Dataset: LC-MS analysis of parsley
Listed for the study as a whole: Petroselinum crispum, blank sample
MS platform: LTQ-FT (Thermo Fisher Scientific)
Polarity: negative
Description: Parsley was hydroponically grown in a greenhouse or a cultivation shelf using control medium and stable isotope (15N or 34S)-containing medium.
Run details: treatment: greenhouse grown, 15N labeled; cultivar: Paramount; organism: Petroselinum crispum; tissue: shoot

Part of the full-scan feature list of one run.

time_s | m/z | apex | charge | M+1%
841 | 480.4570 | 3.1e4 | - | -
841 | 736.6882 | 2.7e4 | 2 | 62
841 | 690.6442 | 2.7e4 | - | -
841 | 552.5169 | 2.5e4 | - | -
841 | 427.1094 | 2.2e4 | - | -
841 | 777.1924 | 2.0e4 | 1 | 28
841 | 693.1730 | 1.7e4 | - | -
843 | 617.1197 | 9.6e4 | 1 | 28
843 | 619.1422 | 9.3e4 | - | -
843 | 471.1355 | 7.0e4 | - | -
843 | 953.2453 | 5.0e4 | 1 | 34
843 | 263.0671 | 4.6e4 | - | -
843 | 439.0991 | 4.4e4 | - | -
843 | 309.0465 | 4.3e4 | - | -
843 | 737.1839 | 3.0e4 | - | -
843 | 751.1621 | 2.6e4 | - | -
843 | 308.0707 | 2.5e4 | - | -
843 | 633.1881 | 2.4e4 | - | -
843 | 618.1455 | 2.3e4 | 1 | 41
843 | 1381.2701 | 2.2e4 | - | -
843 | 765.1927 | 2.1e4 | - | -
843 | 573.1417 | 2.1e4 | - | -
843 | 397.0621 | 2.0e4 | - | -
843 | 575.1314 | 1.8e4 | - | -
843 | 552.5324 | 1.8e4 | - | -
843 | 561.1671 | 1.8e4 | - | -
845 | 617.1280 | 3.3e4 | 1 | 20
845 | 526.2142 | 3.2e4 | - | -
845 | 650.0244 | 3.1e4 | - | -
845 | 480.4562 | 2.1e4 | - | -
845 | 690.6497 | 2.0e4 | - | -
845 | 552.5230 | 1.8e4 | - | -
847 | 651.1835 | 3.1e4 | 1 | 29
847 | 637.2188 | 1.8e4 | 1 | 26
847 | 783.2027 | 1.8e4 | - | -
849 | 517.1409 | 6.0e4 | 1 | 21
856 | 203.0194 | 3.9e4 | 1 | 16
860 | 379.0519 | 4.0e4 | 1 | 13
865 | 374.9971 | 2.4e4 | 1 | 13
872 | 445.0025 | 9.7e4 | 1 | 13
872 | 787.1173 | 7.7e4 | 1 | 27
872 | 649.0291 | 4.8e4 | - | -
872 | 749.1615 | 2.4e4 | 1 | 29
872 | 991.1446 | 1.8e4 | 1 | 37
875 | 374.9971 | 2.6e4 | - | -
875 | 707.1881 | 2.4e4 | - | -
875 | 1129.2333 | 2.1e4 | 1 | 40
877 | 887.2505 | 5.0e4 | 1 | 34
882 | 717.1128 | 1.7e4 | 1 | 34
889 | 203.0200 | 3.6e4 | - | -
894 | 445.1199 | 3.0e4 | 1 | 15
894 | 476.1337 | 2.2e4 | - | -
897 | 647.2037 | 2.3e4 | 1 | 24
899 | 533.1724 | 1.8e4 | 1 | 22
902 | 515.1254 | 3.1e4 | 1 | 16
904 | 685.1828 | 2.0e4 | - | -
919 | 387.1145 | 2.6e4 | - | -
927 | 763.1173 | 7.9e4 | 1 | 25
927 | 191.0194 | 4.1e4 | 1 | 10
927 | 875.2507 | 2.6e4 | 1 | 35
927 | 650.9851 | 2.6e4 | 1 | 21
927 | 781.1897 | 2.0e4 | 1 | 25
927 | 1105.2327 | 1.9e4 | 1 | 43
929 | 191.0197 | 4.5e4 | 1 | 8
929 | 439.0764 | 3.3e4 | - | -
929 | 695.1881 | 2.9e4 | - | -
932 | 613.0294 | 2.8e4 | - | -
934 | 387.1144 | 2.2e4 | - | -
942 | 191.0199 | 4.3e4 | - | -
953 | 387.1145 | 3.0e4 | - | -
958 | 191.0198 | 2.6e4 | - | -
960 | 387.1144 | 3.4e4 | 1 | 14
965 | 341.1091 | 2.1e4 | - | -
971 | 191.0201 | 1.9e4 | - | -
1004 | 475.1301 | 8.5e4 | 1 | 16
1115 | 517.1406 | 2.7e4 | 1 | 21
1222 | 549.1668 | 6.3e4 | 1 | 17
1222 | 503.1615 | 4.0e4 | 1 | 16
1222 | 643.1723 | 2.6e4 | 1 | 25
1234 | 343.1248 | 4.5e4 | 1 | 10
1234 | 297.1192 | 4.4e4 | 1 | 9
1234 | 603.1778 | 3.4e4 | 1 | 23
1234 | 563.1831 | 2.7e4 | 1 | 20
1234 | 519.1570 | 2.0e4 | - | -
1237 | 575.1317 | 2.0e4 | - | -
1239 | 647.1523 | 5.8e4 | 1 | 22
1239 | 618.1454 | 4.9e4 | - | -
1239 | 669.0808 | 3.3e4 | 1 | 25
1239 | 431.1772 | 3.2e4 | - | -
1239 | 308.0709 | 2.6e4 | - | -
1239 | 979.1548 | 2.4e4 | - | -
1239 | 737.2349 | 2.3e4 | 1 | 33
1239 | 351.0413 | 2.2e4 | - | -
1239 | 673.0619 | 2.0e4 | - | -
1239 | 661.1151 | 1.9e4 | - | -
1239 | 263.0672 | 1.7e4 | - | -
1241 | 441.0888 | 2.3e4 | 1 | 14
1241 | 475.1670 | 2.2e4 | 1 | 17
1254 | 448.9659 | 3.0e4 | 1 | 10
1257 | 628.9925 | 1.9e4 | - | -
1260 | 421.0025 | 2.9e4 | 1 | 13
1260 | 191.0194 | 2.4e4 | 1 | 6
1260 | 191.0200 | 2.4e4 | 1 | 6
1275 | 295.1035 | 3.5e4 | 1 | 10
1390 | 617.1262 | 4.0e4 | 1 | 20
1461 | 409.1716 | 2.5e4 | 1 | 14
1486 | 661.1824 | 4.2e4 | 1 | 23
1525 | 389.1090 | 2.6e4 | 1 | 16
1528 | 473.1332 | 3.7e4 | 1 | 15
1531 | 645.1883 | 4.6e4 | 1 | 24
1531 | 359.0985 | 1.9e4 | 1 | 12
1542 | 409.1716 | 5.9e4 | - | -
1542 | 363.1662 | 1.7e4 | 1 | 14
1548 | 540.1008 | 3.2e4 | - | -
1548 | 483.0796 | 1.7e4 | - | -
1550 | 477.1251 | 1.7e4 | 1 | 21
1554 | 409.1716 | 7.0e4 | - | -
1554 | 387.0934 | 6.3e4 | 1 | 15
1554 | 363.1663 | 2.0e4 | 1 | 20
1556 | 479.1772 | 2.0e4 | 1 | 21
1559 | 339.1299 | 5.3e4 | 1 | 9
1559 | 385.1354 | 4.4e4 | 1 | 12
1570 | 421.1353 | 4.4e4 | 1 | 17
1570 | 439.1459 | 1.8e4 | 1 | 21
1570 | 375.1298 | 1.7e4 | 1 | 18
1586 | 393.1768 | 3.2e4 | 1 | 15
1595 | 357.1403 | 2.0e4 | - | -
1603 | 309.1193 | 4.2e4 | 1 | 10
1606 | 541.2138 | 3.0e4 | 1 | 21
1608 | 389.1090 | 6.5e4 | 1 | 14
1611 | 363.1663 | 3.0e4 | - | -
1611 | 393.1769 | 2.3e4 | 1 | 16
1614 | 483.0795 | 3.0e4 | 1 | 17
1624 | 540.1009 | 7.3e4 | - | -
1624 | 591.2142 | 1.7e4 | 1 | 23
1626 | 671.2403 | 4.6e4 | 1 | 25
1629 | 375.1299 | 3.6e4 | 1 | 15
1634 | 477.1251 | 4.6e4 | 1 | 18
1639 | 391.1612 | 1.8e4 | 1 | 21
1642 | 659.2766 | 5.0e4 | 1 | 26
1642 | 591.2142 | 2.1e4 | 1 | 22
1642 | 691.2664 | 1.9e4 | 1 | 24
1647 | 397.1353 | 3.1e4 | 1 | 15
1652 | 511.2035 | 3.2e4 | 1 | 18
1660 | 363.1662 | 2.2e4 | - | -
1663 | 713.2463 | 3.2e4 | 1 | 27
1663 | 507.1723 | 2.7e4 | 1 | 23
1663 | 553.1781 | 1.7e4 | 1 | 28
1665 | 681.1738 | 6.5e4 | 1 | 20
1665 | 349.0732 | 3.3e4 | 1 | 11
1665 | 237.0442 | 3.1e4 | 1 | 9
1665 | 601.2177 | 2.5e4 | 1 | 23
1670 | 395.1562 | 5.1e4 | 1 | 15
1670 | 887.2515 | 4.7e4 | 1 | 35
1670 | 839.2846 | 4.0e4 | 1 | 32
1670 | 429.1075 | 1.8e4 | - | -
1673 | 441.1616 | 6.8e4 | 1 | 16
1673 | 773.3444 | 1.7e4 | 1 | 31
1677 | 361.1143 | 1.9e4 | 1 | 17
1680 | 327.1299 | 3.1e4 | 1 | 12
1682 | 391.1612 | 2.4e4 | 1 | 14
1687 | 681.1737 | 7.6e4 | 1 | 19
1687 | 891.2796 | 4.9e4 | 1 | 36
1687 | 805.2800 | 3.5e4 | 1 | 37
1687 | 685.2021 | 1.8e4 | 1 | 24
1695 | 311.1350 | 2.2e4 | 1 | 13
1700 | 411.1875 | 3.0e4 | 1 | 19
1705 | 517.1594 | 9.7e4 | 1 | 14
1708 | 361.1507 | 5.9e4 | 1 | 12
1708 | 479.1773 | 2.6e4 | 1 | 22
1708 | 535.1672 | 1.7e4 | 1 | 21
1710 | 421.1354 | 5.4e4 | 1 | 15
1710 | 309.1194 | 2.4e4 | 1 | 12
1713 | 461.1303 | 3.6e4 | 1 | 15
1715 | 773.3445 | 2.4e4 | 1 | 34
1718 | 481.1929 | 6.6e4 | 1 | 21
1720 | 493.1564 | 7.2e4 | 1 | 21
1720 | 565.1777 | 3.0e4 | 1 | 24
1720 | 363.1663 | 1.8e4 | - | -
1720 | 429.1404 | 1.7e4 | 1 | 27
1725 | 401.1666 | 4.3e4 | 1 | 12
1725 | 459.1721 | 3.0e4 | 1 | 16
1725 | 413.1667 | 2.1e4 | 1 | 16
1731 | 493.1928 | 3.9e4 | 1 | 19
1731 | 323.1350 | 2.9e4 | 1 | 12
1731 | 611.2195 | 2.5e4 | 1 | 24
1733 | 381.1768 | 8.1e4 | 1 | 12
1733 | 389.1091 | 2.3e4 | 1 | 12
1733 | 453.1980 | 1.8e4 | 1 | 18
1736 | 363.1662 | 5.4e4 | 1 | 17
1738 | 393.1769 | 2.2e4 | 1 | 16
1741 | 399.1509 | 7.9e4 | 1 | 14
1741 | 553.1779 | 3.7e4 | 1 | 22
1741 | 507.1722 | 2.5e4 | 1 | 18
1741 | 511.2036 | 2.1e4 | 1 | 18
1743 | 353.1454 | 9.4e4 | 1 | 12
1743 | 443.1772 | 2.7e4 | 1 | 17
1743 | 471.1722 | 2.4e4 | 1 | 18
1743 | 397.1718 | 2.1e4 | 1 | 16
1751 | 347.0986 | 3.3e4 | 1 | 13
1751 | 301.0931 | 2.9e4 | 1 | 13
1751 | 347.1116 | 1.8e4 | 1 | 16
1756 | 391.1611 | 5.1e4 | 1 | 18
1762 | 407.1561 | 4.0e4 | - | -
1764 | 409.1353 | 8.0e4 | - | -
1764 | 513.2190 | 5.5e4 | 1 | 22
1764 | 467.2137 | 1.8e4 | 1 | 23
1767 | 439.1459 | 3.2e4 | - | -
1767 | 441.1616 | 2.8e4 | 1 | 18
1767 | 395.1562 | 2.4e4 | 1 | 16
1767 | 411.1875 | 2.0e4 | 1 | 18
1769 | 361.1506 | 1.8e4 | - | -
1772 | 361.1143 | 5.3e4 | 1 | 14
1772 | 463.1096 | 2.9e4 | 1 | 17
1777 | 409.1353 | 8.3e4 | 1 | 15
1782 | 361.1507 | 4.6e4 | 1 | 18
1784 | 661.2350 | 2.5e4 | 1 | 32
1784 | 449.1669 | 1.8e4 | 1 | 29
1789 | 345.0829 | 7.3e4 | 1 | 12
1789 | 381.1535 | 7.0e4 | 1 | 13
1789 | 323.1351 | 2.9e4 | 1 | 10
1792 | 599.1619 | 6.1e4 | 1 | 27
1792 | 455.1773 | 4.4e4 | 1 | 18
1794 | 377.1456 | 2.4e4 | 1 | 15
1797 | 449.2030 | 6.3e4 | 1 | 17
1797 | 433.1354 | 5.5e4 | 1 | 18
1797 | 479.1409 | 2.7e4 | 1 | 20
1799 | 775.1425 | 5.1e4 | 1 | 25
1799 | 341.1456 | 4.4e4 | 1 | 15
1799 | 405.1405 | 3.4e4 | 1 | 16
1802 | 541.2139 | 7.0e4 | 1 | 23
1802 | 521.1878 | 3.3e4 | 1 | 21
1804 | 353.1455 | 6.8e4 | 1 | 11
1804 | 399.1509 | 5.4e4 | 1 | 15
1804 | 495.2085 | 3.4e4 | 1 | 22
1807 | 549.1466 | 2.0e4 | - | -
1807 | 323.1171 | 1.7e4 | 1 | 13
1809 | 363.1662 | 2.5e4 | - | -
1812 | 379.1614 | 3.2e4 | 1 | 14
1817 | 537.1828 | 1.7e4 | 1 | 22
1817 | 703.2667 | 1.7e4 | 1 | 30
1822 | 381.1770 | 7.6e4 | 1 | 15
1822 | 395.1563 | 1.8e4 | 1 | 17
1824 | 561.1859 | 6.9e4 | 1 | 18
1824 | 745.3504 | 1.9e4 | 1 | 40
1829 | 877.3558 | 5.2e4 | 1 | 32
1829 | 715.3035 | 4.1e4 | 1 | 32
1829 | 719.2808 | 2.8e4 | 1 | 36
1829 | 727.3396 | 2.3e4 | 1 | 31
1829 | 709.2931 | 2.2e4 | 1 | 33
1829 | 473.1881 | 2.1e4 | 1 | 19
1829 | 945.3090 | 1.9e4 | 1 | 36
1829 | 813.3400 | 1.8e4 | 1 | 33
1832 | 481.1933 | 1.9e4 | 1 | 21
1834 | 673.2933 | 7.2e4 | 1 | 29
1834 | 445.1388 | 6.7e4 | 1 | 15
1834 | 831.2585 | 3.4e4 | 1 | 33
1834 | 399.1334 | 3.3e4 | 1 | 12
1834 | 1159.4686 | 2.8e4 | 1 | 54
1834 | 809.3116 | 2.8e4 | 1 | 28
1834 | 381.1228 | 2.0e4 | 1 | 9
1836 | 583.2744 | 5.3e4 | 1 | 27
1836 | 355.1072 | 3.7e4 | 1 | 11
1836 | 787.2337 | 2.3e4 | 1 | 33
1841 | 511.2038 | 3.4e4 | 1 | 22
1841 | 371.1563 | 2.9e4 | 1 | 14
1841 | 389.1458 | 2.1e4 | 1 | 13
1843 | 445.1930 | 7.7e4 | 1 | 14
1843 | 377.1457 | 3.7e4 | 1 | 14
1846 | 495.2087 | 7.7e4 | 1 | 19
1846 | 309.1194 | 6.1e4 | 1 | 11
1846 | 927.3352 | 5.3e4 | 1 | 41
1846 | 895.3084 | 3.9e4 | 1 | 39
1846 | 683.2899 | 2.5e4 | 1 | 27
1846 | 715.3159 | 2.3e4 | 1 | 31
1846 | 375.1664 | 2.2e4 | - | -
1848 | 741.2456 | 9.1e4 | 1 | 26
1850 | 219.1008 | 3.4e4 | 1 | 12
1850 | 467.0968 | 1.7e4 | - | -
1852 | 747.1989 | 8.5e4 | 1 | 28
1852 | 783.2563 | 7.7e4 | 1 | 34
1852 | 1159.3226 | 2.1e4 | 1 | 54
1855 | 315.0725 | 5.5e4 | 1 | 12
1855 | 711.2356 | 4.5e4 | 1 | 27
1855 | 881.2928 | 2.2e4 | 1 | 32
1855 | 679.2461 | 1.7e4 | 1 | 32
1857 | 501.2195 | 1.9e4 | 1 | 21
1859 | 449.1670 | 2.1e4 | 1 | 25
1862 | 455.1775 | 1.8e4 | 1 | 22
1864 | 507.2088 | 5.9e4 | 1 | 18
1864 | 337.1507 | 4.0e4 | - | -
1864 | 461.2032 | 2.3e4 | 1 | 20
1866 | 715.3036 | 1.8e4 | 1 | 33
1866 | 609.2771 | 1.7e4 | 1 | 24
1869 | 469.1931 | 4.4e4 | 1 | 20
1869 | 279.1089 | 4.3e4 | - | -
1869 | 643.2823 | 2.5e4 | 1 | 28
1869 | 423.1876 | 2.1e4 | 1 | 19
1871 | 523.2036 | 4.8e4 | 1 | 24
1873 | 525.2194 | 5.6e4 | 1 | 35
1878 | 363.1663 | 9.7e4 | 1 | 14
1878 | 825.3395 | 2.5e4 | 1 | 41
1878 | 705.2647 | 2.3e4 | 1 | 29
1878 | 773.3446 | 2.2e4 | 1 | 46
1880 | 341.0915 | 4.3e4 | - | -
1880 | 391.1249 | 2.8e4 | 1 | 15
1883 | 693.2609 | 2.9e4 | 1 | 40
1883 | 817.2430 | 1.8e4 | 1 | 35
1885 | 533.1515 | 9.6e4 | 1 | 19
1885 | 963.2980 | 2.5e4 | 1 | 49
1885 | 325.0933 | 2.5e4 | 1 | 14
1885 | 407.1563 | 2.3e4 | 1 | 17
1885 | 487.1462 | 2.3e4 | 1 | 32
1888 | 375.0936 | 2.3e4 | - | -
1890 | 457.1929 | 8.0e4 | 1 | 17
1890 | 411.1875 | 5.6e4 | 1 | 17
1890 | 887.3394 | 3.3e4 | 1 | 40
1890 | 451.2188 | 2.6e4 | 1 | 18
1890 | 741.2818 | 1.8e4 | 1 | 27
1892 | 805.2405 | 2.4e4 | 1 | 38
1894 | 887.3029 | 6.2e4 | 1 | 38
1894 | 951.2972 | 6.1e4 | 1 | 41
1901 | 375.0935 | 3.1e4 | 1 | 14
1903 | 741.2454 | 4.4e4 | 1 | 31
1903 | 659.1831 | 3.4e4 | 1 | 26
1903 | 413.1667 | 1.7e4 | 1 | 17
1906 | 597.2037 | 4.1e4 | 1 | 21
1908 | 823.3082 | 5.6e4 | 1 | 33
1913 | 527.1542 | 2.8e4 | 1 | 27
1913 | 501.1254 | 1.8e4 | 1 | 22
1913 | 873.2875 | 1.7e4 | 1 | 41
1916 | 449.2031 | 5.3e4 | 1 | 15
1916 | 402.0868 | 2.0e4 | 1 | 18
1918 | 595.1882 | 1.7e4 | 1 | 23
1923 | 379.1612 | 3.0e4 | 1 | 16
1927 | 909.2514 | 2.2e4 | 1 | 41
1930 | 895.2349 | 3.6e4 | 1 | 35
1930 | 541.2141 | 1.8e4 | 1 | 22
1937 | 367.1612 | 3.9e4 | 1 | 12
1937 | 623.1781 | 2.6e4 | 1 | 19
1937 | 509.1880 | 1.7e4 | 1 | 25
1940 | 395.1562 | 2.8e4 | - | -
1940 | 385.1539 | 2.2e4 | 1 | 17
1940 | 441.1617 | 2.0e4 | 1 | 17
1942 | 363.1663 | 2.8e4 | 1 | 16
1945 | 605.2123 | 4.5e4 | 1 | 18
1945 | 409.1719 | 4.2e4 | 1 | 18
1947 | 529.1236 | 4.3e4 | 1 | 16
1947 | 373.1143 | 2.5e4 | 1 | 16
1947 | 485.1337 | 1.9e4 | 1 | 20
1947 | 509.2245 | 1.8e4 | 1 | 26
1950 | 377.1456 | 2.6e4 | 1 | 19
1950 | 511.1129 | 2.3e4 | 1 | 18
1952 | 477.1981 | 3.2e4 | 1 | 20
1952 | 563.1257 | 3.0e4 | 1 | 23
1954 | 409.1204 | 4.9e4 | 1 | 15
1954 | 431.1200 | 2.1e4 | - | -
1957 | 627.1569 | 3.4e4 | 1 | 30
1962 | 507.2088 | 6.9e4 | 1 | 21
1962 | 571.1804 | 2.9e4 | 1 | 24
1962 | 377.1821 | 1.8e4 | 1 | 23
1964 | 815.3190 | 2.9e4 | 1 | 35
1964 | 461.2032 | 2.6e4 | 1 | 18
1967 | 485.1853 | 3.6e4 | 1 | 19
1967 | 521.1518 | 1.8e4 | 1 | 22
1969 | 449.1670 | 9.0e4 | 1 | 15
1969 | 725.2511 | 2.2e4 | 1 | 34
1969 | 475.1098 | 2.1e4 | 1 | 16
1974 | 551.1910 | 3.3e4 | 1 | 20
1974 | 655.2017 | 1.7e4 | 1 | 36
1974 | 695.2777 | 1.7e4 | 1 | 30
1977 | 525.2195 | 9.9e4 | 1 | 21
1977 | 795.3293 | 5.9e4 | 1 | 35
1977 | 729.2824 | 5.7e4 | 1 | 25
1977 | 479.2140 | 2.9e4 | 1 | 26
1977 | 467.1599 | 2.8e4 | 1 | 19
1977 | 345.1559 | 2.6e4 | 1 | 19
1977 | 565.1338 | 2.4e4 | 1 | 30
1979 | 479.1776 | 8.5e4 | 1 | 18
1979 | 405.1771 | 8.5e4 | 1 | 15
1979 | 451.1826 | 5.0e4 | 1 | 16
1979 | 609.1471 | 3.6e4 | 1 | 30
1979 | 839.3195 | 3.1e4 | 1 | 38
1982 | 569.2095 | 3.6e4 | 1 | 23
1982 | 809.2727 | 3.6e4 | 1 | 35
1982 | 597.2043 | 3.2e4 | 1 | 22
1982 | 343.1039 | 2.7e4 | 1 | 14
1982 | 883.3094 | 1.8e4 | 1 | 38
1984 | 325.0968 | 1.8e4 | - | -
1987 | 405.1043 | 9.4e4 | 1 | 15
1987 | 539.1623 | 1.8e4 | 1 | 19
1991 | 783.2562 | 2.7e4 | 1 | 27
1991 | 555.1938 | 1.7e4 | 1 | 25
1994 | 325.0966 | 2.8e4 | 1 | 14
1998 | 469.1931 | 5.0e4 | 1 | 18
2003 | 771.3289 | 3.8e4 | 1 | 34
2003 | 417.1096 | 3.7e4 | 1 | 14
2003 | 783.2928 | 1.8e4 | 1 | 36
2003 | 599.1986 | 1.8e4 | - | -
2003 | 405.1407 | 1.7e4 | 1 | 19
